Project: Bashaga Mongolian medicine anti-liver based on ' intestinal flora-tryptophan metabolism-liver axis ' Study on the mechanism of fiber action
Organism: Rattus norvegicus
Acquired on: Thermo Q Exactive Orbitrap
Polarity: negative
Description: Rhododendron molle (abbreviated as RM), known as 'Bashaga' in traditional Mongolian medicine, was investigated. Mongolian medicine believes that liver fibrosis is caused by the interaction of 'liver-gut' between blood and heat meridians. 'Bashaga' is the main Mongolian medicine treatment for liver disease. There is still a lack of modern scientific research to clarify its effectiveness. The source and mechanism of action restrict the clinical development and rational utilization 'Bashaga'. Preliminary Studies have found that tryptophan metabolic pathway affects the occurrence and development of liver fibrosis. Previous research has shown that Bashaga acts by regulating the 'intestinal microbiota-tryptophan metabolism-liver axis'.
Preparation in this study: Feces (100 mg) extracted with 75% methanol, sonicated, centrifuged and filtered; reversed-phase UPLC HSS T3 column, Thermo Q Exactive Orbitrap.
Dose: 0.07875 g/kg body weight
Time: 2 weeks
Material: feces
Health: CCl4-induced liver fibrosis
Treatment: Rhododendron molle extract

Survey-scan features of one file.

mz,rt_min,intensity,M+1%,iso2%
510.351,6.60,3.1e4,-,-
363.254,6.60,2.9e4,-,-
326.903,6.60,2.8e4,-,-
445.296,6.64,3.4e5,31,-
623.325,6.64,1.9e5,-,-
508.292,6.64,9.4e4,-,-
492.341,6.64,9.3e4,-,-
235.926,6.64,8.4e4,-,-
206.972,6.64,5.1e4,-,-
326.187,6.64,4.6e4,-,-
399.184,6.64,4.4e4,-,-
207.930,6.64,4.3e4,-,-
176.836,6.64,4.2e4,-,-
367.249,6.64,3.3e4,-,-
266.151,6.64,3.2e4,-,-
198.808,6.64,2.8e4,-,-
433.332,6.68,2.4e5,-,-
295.155,6.68,2.3e5,-,-
294.180,6.68,2.3e5,-,-
405.231,6.68,8.2e4,-,-
553.284,6.68,5.5e4,-,-
510.326,6.68,5.1e4,-,-
522.351,6.68,3.5e4,-,-
603.262,6.71,4.7e5,23,21
170.883,6.71,4.1e5,-,-
621.400,6.71,3.8e5,-,-
224.908,6.71,2.8e5,-,-
459.312,6.71,2.5e5,41,-
618.173,6.71,2.3e5,40,87
639.447,6.71,1.8e5,-,-
188.894,6.71,1.6e5,-,-
610.223,6.71,1.6e5,-,-
194.081,6.71,1.2e5,-,-
381.227,6.71,1.1e5,-,-
191.107,6.71,9.7e4,-,-
583.200,6.71,9.2e4,-,-
359.280,6.71,9.2e4,-,-
413.163,6.71,8.3e4,-,-
801.375,6.71,6.1e4,-,-
190.858,6.71,5.1e4,-,-
408.252,6.71,4.4e4,-,-
467.284,6.71,4.2e4,-,-
215.165,6.75,2.9e5,-,-
377.210,6.75,1.8e5,-,-
212.884,6.75,1.6e5,-,-
153.899,6.75,1.5e5,-,-
425.246,6.75,1.3e5,-,-
149.912,6.75,1.1e5,-,-
467.315,6.75,9.3e4,-,-
166.891,6.75,9.2e4,-,-
123.901,6.75,8.3e4,-,-
555.177,6.75,8.2e4,-,-
199.886,6.75,7.0e4,-,-
519.227,6.75,6.3e4,-,-
539.213,6.75,5.9e4,-,-
521.258,6.75,5.5e4,-,-
593.232,6.75,5.1e4,-,-
301.238,6.78,5.1e5,-,-
538.187,6.78,4.7e5,30,-
403.249,6.78,4.7e5,31,-
523.240,6.78,4.5e5,26,5
847.608,6.78,3.2e5,51,-
457.258,6.78,2.9e5,33,-
877.531,6.78,2.9e5,43,-
917.686,6.78,2.8e5,54,-
477.359,6.78,2.6e5,-,-
345.210,6.78,2.0e5,-,-
241.216,6.78,1.7e5,-,-
489.194,6.78,1.7e5,-,-
533.257,6.78,1.6e5,-,-
557.256,6.78,1.6e5,45,-
496.221,6.78,1.4e5,-,-
309.207,6.78,1.2e5,-,-
593.306,6.78,1.0e5,-,-
609.309,6.78,9.8e4,-,-
307.191,6.78,9.8e4,-,-
356.047,6.78,7.3e4,-,-
522.223,6.78,6.8e4,-,-
581.168,6.78,6.6e4,-,-
663.444,6.78,6.2e4,-,-
111.911,6.78,6.1e4,-,-
359.225,6.78,5.5e4,-,-
111.019,6.78,5.3e4,-,-
138.859,6.78,5.2e4,-,-
161.841,6.78,5.1e4,-,-
435.275,6.82,5.1e5,25,-
383.328,6.82,4.8e5,-,-
469.295,6.82,3.6e5,37,-
587.289,6.82,2.7e5,-,-
455.247,6.82,2.2e5,32,-
538.314,6.82,1.9e5,-,-
425.291,6.82,1.9e5,20,-
479.338,6.82,1.7e5,-,-
541.294,6.82,1.2e5,-,-
542.311,6.82,1.1e5,-,-
395.211,6.82,1.0e5,-,-
620.251,6.82,1.0e5,-,-
449.291,6.82,9.1e4,-,-
438.287,6.82,9.0e4,-,-
655.276,6.82,8.3e4,-,-
111.913,6.82,6.1e4,-,-
377.270,6.82,6.0e4,-,-
301.033,6.82,6.0e4,-,-
494.320,6.82,5.9e4,-,-
523.328,6.82,5.1e4,-,-
163.003,6.82,2.9e4,-,-
266.103,6.85,2.1e5,-,-
539.299,6.85,2.0e5,-,-
759.431,6.85,1.3e5,-,-
671.249,6.85,1.1e5,-,-
467.247,6.85,9.1e4,-,-
508.336,6.85,7.3e4,-,-
285.207,6.85,4.9e4,-,-
190.014,6.85,4.2e4,-,-
176.842,6.85,3.6e4,-,-
387.254,6.89,3.5e5,-,-
197.889,6.89,1.9e5,-,-
316.017,6.89,1.9e5,-,-
312.226,6.89,1.8e5,-,-
320.886,6.89,1.7e5,-,-
392.289,6.89,1.2e5,-,-
624.183,6.89,1.1e5,-,-
336.859,6.89,1.0e5,-,-
551.261,6.89,8.5e4,-,-
555.332,6.89,8.1e4,-,-
304.914,6.89,7.8e4,-,-
226.869,6.89,7.2e4,-,-
136.909,6.89,7.1e4,-,-
237.061,6.89,6.3e4,-,-
640.233,6.89,6.3e4,-,-
104.927,6.89,5.9e4,-,-
611.231,6.89,5.7e4,-,-
189.864,6.89,5.3e4,-,-
307.856,6.89,5.2e4,-,-
175.958,6.89,5.2e4,-,-
389.200,6.89,5.2e4,-,-
620.190,6.93,4.5e5,28,89
495.325,6.93,3.9e5,33,51
584.213,6.93,3.7e5,35,60
455.280,6.93,3.6e5,-,-
445.296,6.93,3.4e5,-,-
537.325,6.93,2.3e5,-,-
255.822,6.93,2.2e5,-,-
760.387,6.93,1.9e5,-,-
207.918,6.93,1.8e5,-,-
239.903,6.93,1.1e5,-,-
180.899,6.93,9.9e4,-,-
211.946,6.93,7.9e4,-,-
481.353,6.93,7.6e4,-,-
193.815,6.93,7.5e4,-,-
299.259,6.93,7.3e4,-,-
527.303,6.93,6.9e4,-,-
567.390,6.93,6.6e4,-,-
155.865,6.93,5.4e4,-,-
192.958,6.93,5.4e4,-,-
193.910,6.93,5.1e4,-,-
181.916,6.93,4.8e4,-,-
540.361,6.93,3.7e4,-,-
447.275,6.93,3.5e4,-,-
124.890,6.96,4.3e5,-,-
257.819,6.96,2.1e5,-,-
556.349,6.96,2.1e5,43,-
621.400,6.96,1.6e5,-,-
441.300,6.96,1.3e5,-,-
325.238,6.96,1.2e5,-,-
221.842,6.96,1.1e5,-,-
574.237,6.96,8.4e4,-,-
427.285,6.96,6.6e4,-,-
243.196,6.96,6.3e4,-,-
127.869,6.96,6.1e4,-,-
215.868,6.96,5.4e4,-,-
491.374,6.96,4.9e4,-,-
226.823,6.96,4.0e4,-,-
161.849,6.96,3.7e4,-,-
212.987,6.96,3.4e4,-,-
493.354,7.00,3.8e5,-,-
568.219,7.00,2.1e5,20,-
487.307,7.00,1.6e5,35,-
201.801,7.00,1.5e5,-,-
224.826,7.00,1.5e5,-,-
222.829,7.00,1.3e5,-,-
467.337,7.00,1.1e5,-,-
207.836,7.00,1.0e5,-,-
259.816,7.00,7.7e4,-,-
240.902,7.00,6.9e4,-,-
337.877,7.00,6.7e4,48,-
629.330,7.00,6.5e4,-,-
498.297,7.00,6.3e4,-,-
213.882,7.00,6.0e4,-,-
549.289,7.00,5.7e4,-,-
383.353,7.00,5.2e4,-,-
257.212,7.00,4.8e4,-,-
217.865,7.00,4.2e4,-,-
146.024,7.00,3.6e4,-,-
288.936,7.00,3.3e4,-,-
525.379,7.00,3.1e4,-,-
310.858,7.00,3.1e4,-,-
621.436,7.00,2.8e4,-,-
411.881,7.00,2.8e4,-,-
209.948,7.03,4.5e5,17,-
